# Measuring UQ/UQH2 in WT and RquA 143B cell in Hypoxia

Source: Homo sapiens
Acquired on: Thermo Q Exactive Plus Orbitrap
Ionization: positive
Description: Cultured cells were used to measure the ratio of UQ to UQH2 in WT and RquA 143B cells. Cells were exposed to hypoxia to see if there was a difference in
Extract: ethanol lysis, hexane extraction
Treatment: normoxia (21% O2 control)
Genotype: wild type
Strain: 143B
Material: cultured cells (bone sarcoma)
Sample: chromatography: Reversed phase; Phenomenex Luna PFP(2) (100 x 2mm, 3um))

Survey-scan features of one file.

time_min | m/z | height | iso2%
4.49 | 624.628 | 4.1e5 | 48
4.49 | 838.626 | 3.9e5 | -
4.49 | 863.666 | 3.2e5 | -
4.49 | 800.616 | 3.0e5 | -
4.49 | 818.601 | 2.6e5 | -
4.49 | 956.732 | 2.0e5 | -
4.49 | 720.590 | 3.0e6 | 11
4.49 | 718.575 | 2.0e6 | -
4.49 | 615.622 | 3.8e5 | -
4.49 | 852.692 | 3.5e5 | -
4.49 | 837.627 | 3.4e5 | -
4.49 | 752.559 | 3.3e5 | -
4.49 | 617.512 | 3.0e5 | -
4.49 | 737.559 | 2.3e5 | -
4.49 | 862.631 | 3.1e5 | -
4.49 | 830.718 | 3.0e5 | -
4.49 | 864.654 | 2.7e5 | -
4.49 | 728.521 | 2.4e5 | -
4.49 | 705.586 | 2.3e5 | -
4.50 | 853.694 | 2.1e5 | -
4.50 | 824.708 | 6.6e5 | 16
4.50 | 649.537 | 4.4e5 | -
4.50 | 846.679 | 1.4e6 | -
4.50 | 680.480 | 2.8e5 | -
4.50 | 823.640 | 3.5e5 | -
4.50 | 629.374 | 2.7e5 | -
4.50 | 652.452 | 2.6e5 | -
4.50 | 607.391 | 6.0e5 | -
4.50 | 639.497 | 4.6e5 | -
4.50 | 681.484 | 2.5e5 | -
4.50 | 605.620 | 2.4e5 | -
4.51 | 664.625 | 3.1e5 | -
4.51 | 686.605 | 8.8e5 | -
4.51 | 688.625 | 8.6e5 | -
4.51 | 608.419 | 8.3e5 | -
4.51 | 766.569 | 4.8e5 | -
4.51 | 798.690 | 4.1e5 | -
4.51 | 837.611 | 3.3e5 | -
4.51 | 690.647 | 2.5e5 | -
4.51 | 613.458 | 2.2e5 | -
